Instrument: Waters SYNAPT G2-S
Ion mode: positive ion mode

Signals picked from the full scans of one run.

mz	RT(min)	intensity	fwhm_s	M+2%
206.117	0.31	5.4e2	52	-
272.197	0.39	4.5e2	20	-
333.164	0.44	3.6e2	33	-
815.644	0.52	1.3e3	33	-
283.174	0.52	6.7e2	15	-
782.158	0.52	6.0e2	32	-
847.705	0.52	3.5e2	42	-
829.666	0.58	1.2e3	61	-
277.191	0.58	5.5e2	41	-
549.486	0.58	5.0e2	49	-
357.239	0.58	4.4e2	44	-
732.531	0.58	4.3e2	20	-
315.177	0.58	3.7e2	15	-
845.706	0.64	1.1e3	49	-
731.525	0.64	5.4e2	42	-
649.427	0.64	5.2e2	41	-
790.644	0.64	4.8e2	25	-
843.666	0.72	1.1e3	24	-
763.208	0.72	8.6e2	45	-
405.223	0.72	6.5e2	44	-
225.197	0.72	5.1e2	42	-
790.601	0.72	4.3e2	33	-
360.959	0.72	3.9e2	32	-
311.201	0.78	5.7e2	24	-
788.601	0.78	5.6e2	37	-
848.761	0.78	5.2e2	32	-
347.315	0.78	5.2e2	29	-
693.175	0.78	4.1e2	45	-
840.637	0.78	4.0e2	37	-
414.268	0.78	3.9e2	37	-
439.191	0.86	6.2e2	29	-
483.218	0.86	5.7e2	44	-
732.136	0.86	5.7e2	41	-
801.641	0.86	5.6e2	45	-
832.695	0.86	5.1e2	37	-
796.739	0.86	3.9e2	17	-
761.564	0.86	3.5e2	20	-
837.239	0.92	8.3e2	52	-
762.561	0.92	6.0e2	32	-
752.247	0.92	5.0e2	25	-
547.358	0.92	4.9e2	25	-
325.188	0.92	4.7e2	45	-
819.667	0.92	4.7e2	29	-
775.604	0.92	4.7e2	25	-
227.202	0.92	4.4e2	52	-
252.207	0.92	3.2e2	20	-
787.606	1.00	1.0e3	54	-
844.695	1.00	5.6e2	24	-
708.137	1.00	3.8e2	25	-
237.079	1.06	4.8e2	44	-
267.210	1.26	6.5e3	60	-
133.101	1.26	6.1e3	21	-
442.364	1.35	9.7e3	21	-
133.065	1.35	6.5e3	17	-
311.236	1.35	5.9e3	48	-
118.065	1.35	3.0e3	26	-
693.453	1.35	2.7e3	21	-
679.438	1.41	1.1e4	21	-
383.294	1.41	8.2e3	34	-
268.144	1.41	6.6e3	16	-
415.250	1.41	3.1e3	22	-
367.298	1.49	1.0e4	26	-
395.293	1.49	5.0e3	34	-
381.313	1.55	9.9e3	21	-
471.308	1.55	8.8e3	26	-
425.303	1.55	8.7e3	12	-
453.297	1.55	7.5e3	25	-
343.192	1.55	5.9e3	21	-
415.319	1.62	8.5e3	25	-
455.313	1.62	8.2e3	30	-
473.322	1.62	7.0e3	30	-
240.232	1.62	6.6e3	30	-
441.297	1.62	4.5e3	26	-
456.313	1.62	4.2e3	30	-
395.330	1.85	1.1e4	30	-
417.335	1.85	7.8e3	34	-
297.221	1.85	4.7e3	30	-
519.257	1.85	4.1e3	60	-
177.127	2.00	8.2e3	25	-
269.189	2.00	5.4e3	30	-
149.132	2.00	4.2e3	25	-
366.172	2.06	1.2e4	21	-
373.273	2.06	1.1e4	18	-
147.117	2.06	1.1e4	25	-
251.179	2.06	1.1e4	30	-
327.267	2.06	1.1e4	18	-
194.108	2.06	1.0e4	21	-
261.163	2.06	1.0e4	21	-
481.313	2.06	9.9e3	21	-
316.157	2.06	9.8e3	21	-
189.127	2.06	9.7e3	21	-
154.076	2.06	9.6e3	18	-
221.133	2.06	9.3e3	25	-
180.091	2.06	9.1e3	18	-
189.070	2.06	9.0e3	21	-
205.101	2.06	8.9e3	21	-
175.148	2.06	8.7e3	25	-
191.085	2.06	8.4e3	21	-
156.092	2.06	8.3e3	25	-
192.081	2.06	8.2e3	21	-
463.303	2.06	8.0e3	21	-
213.127	2.06	8.0e3	21	-
481.148	2.06	7.1e3	25	-
215.143	2.06	7.0e3	25	-
192.093	2.06	6.9e3	21	-
279.210	2.06	6.8e3	30	-
688.343	2.06	6.8e3	21	-
219.117	2.06	6.8e3	25	-
275.179	2.06	6.7e3	25	-
267.174	2.06	6.6e3	25	-
196.122	2.06	5.9e3	21	-
208.123	2.06	5.8e3	12	-
559.349	2.06	5.6e3	21	-
128.018	2.06	5.5e3	18	-
293.189	2.06	5.3e3	25	-
247.147	2.06	5.1e3	21	-
191.143	2.06	5.0e3	46	-
163.111	2.06	4.8e3	51	-
160.120	2.06	4.7e3	18	-
392.188	2.06	4.5e3	16	-
201.127	2.06	3.4e3	129	-
427.223	2.12	9.0e3	21	-
531.307	2.12	6.6e3	60	-
481.248	2.12	6.6e3	51	-
644.374	2.12	6.3e3	26	-
225.127	2.12	5.3e3	16	-
496.305	2.12	3.5e3	30	-
468.346	2.20	7.3e3	25	-
554.222	2.20	5.0e3	42	-
559.250	2.20	2.2e3	26	-
298.096	2.27	9.3e3	30	-
632.401	2.27	9.2e3	47	-
673.338	2.27	8.6e3	17	-
476.305	2.27	8.6e3	26	-
664.343	2.27	8.3e3	26	-
495.288	2.27	5.0e3	35	-
796.522	2.27	4.9e3	17	-
381.314	2.27	3.9e3	25	-
844.523	2.27	3.9e3	17	-
812.605	2.27	3.0e3	56	-
772.578	2.27	2.4e3	17	-
409.308	2.27	2.0e3	30	-
255.065	2.27	1.8e3	17	-
717.364	2.35	1.0e4	17	-
761.390	2.35	9.4e3	17	-
232.083	2.35	5.7e3	35	-
612.305	2.35	5.7e3	48	-
399.324	2.35	5.4e3	25	-
642.358	2.35	5.4e3	25	-
208.169	2.35	4.4e3	30	-
248.151	2.35	3.9e3	39	-
663.450	2.35	3.3e3	37	-
417.335	2.35	3.1e3	30	-
731.538	2.35	2.8e3	60	-
755.537	2.35	2.6e3	34	-
794.565	2.35	2.6e3	30	-
836.601	2.35	2.2e3	21	-
246.181	2.35	2.1e3	25	-
356.069	2.35	2.1e3	25	-
802.533	2.35	2.0e3	18	-
745.552	2.35	2.0e3	25	-
194.154	2.35	1.9e3	25	-
793.558	2.35	1.7e3	17	-
828.515	2.41	1.0e4	13	-
832.237	2.41	7.8e3	42	71
284.114	2.41	6.5e3	35	-
849.442	2.41	5.2e3	18	-
341.017	2.41	3.0e3	35	-
572.434	2.41	2.6e3	30	-
584.259	2.41	2.4e3	16	-
616.460	2.41	2.4e3	25	-
123.080	2.41	2.2e3	26	-
761.217	2.50	3.4e3	39	-
303.108	2.50	3.1e3	25	-
761.468	2.50	2.6e3	51	-
415.035	2.50	2.1e3	30	-
445.292	2.50	1.7e3	25	-
512.265	2.56	8.7e3	34	-
522.282	2.56	6.6e3	34	-
139.098	2.56	5.4e3	25	-
122.071	2.56	4.0e3	25	-
411.324	2.56	3.9e3	30	-
369.241	2.56	3.5e3	30	-
687.198	2.56	3.0e3	35	-
556.207	2.56	2.5e3	21	-
554.317	2.56	2.2e3	21	-
426.356	2.62	6.2e3	18	-
414.301	2.62	3.6e3	35	-
558.353	2.62	3.2e3	26	-
340.269	2.62	3.0e3	34	-
504.309	2.62	2.8e3	30	-
836.609	2.62	2.5e3	39	-
556.376	2.62	2.4e3	26	-
393.314	2.62	2.2e3	21	-
561.354	2.70	6.0e3	141	-
554.351	2.70	5.6e3	47	-
424.339	2.70	4.0e3	21	-
541.280	2.70	3.8e3	171	-
463.058	2.70	3.3e3	60	-
411.228	2.77	8.9e3	42	-
